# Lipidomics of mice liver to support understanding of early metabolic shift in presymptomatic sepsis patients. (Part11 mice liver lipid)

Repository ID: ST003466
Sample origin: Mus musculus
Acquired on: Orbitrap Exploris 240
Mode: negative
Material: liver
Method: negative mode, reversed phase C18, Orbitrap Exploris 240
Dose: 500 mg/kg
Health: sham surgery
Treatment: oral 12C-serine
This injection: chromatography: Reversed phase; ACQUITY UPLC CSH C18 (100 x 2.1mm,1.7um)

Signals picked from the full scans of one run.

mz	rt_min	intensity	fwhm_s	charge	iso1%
798.528	5.18	2.7e5	7	1	43
310.870	5.18	7.0e4	57	-	-
892.531	5.24	3.2e5	7	1	65
954.501	5.24	2.1e5	6	1	65
1022.489	5.24	1.3e5	6	1	57
960.518	5.24	1.1e5	7	1	71
755.115	5.24	9.2e4	4	-	-
1090.476	5.24	7.8e4	5	-	-
814.515	5.26	1.3e5	7	1	43
671.393	5.26	9.4e4	7	-	-
300.902	5.26	7.7e4	35	-	-
203.087	5.27	2.3e5	8	-	-
831.112	5.27	2.0e5	6	1	81
203.074	5.27	1.1e5	9	-	-
882.506	5.27	1.0e5	6	-	-
698.411	5.27	9.1e4	7	-	-
356.923	5.27	8.4e4	44	-	-
223.839	5.27	8.4e4	6	-	-
644.850	5.27	8.2e4	32	-	-
870.001	5.28	3.8e5	3	1	66
632.493	5.28	3.0e5	6	1	47
888.062	5.28	2.9e5	3	1	67
868.003	5.28	2.7e5	3	1	81
681.422	5.28	2.6e5	5	1	44
802.121	5.28	2.1e5	6	1	72
255.822	5.28	1.5e5	72	-	-
815.141	5.28	1.0e5	5	1	77
799.141	5.28	8.4e4	6	-	-
789.144	5.29	1.8e5	7	1	69
201.071	5.29	1.3e5	7	-	-
835.033	5.29	1.2e5	4	1	59
446.905	5.29	1.1e5	32	-	-
834.035	5.29	9.4e4	6	-	-
745.550	5.29	8.3e4	5	-	-
910.091	5.29	7.6e4	5	-	-
588.467	5.30	1.4e5	7	1	45
907.535	5.30	1.4e5	5	-	-
833.035	5.30	1.1e5	6	-	-
909.090	5.30	7.8e4	5	-	-
342.051	5.30	7.2e4	17	-	-
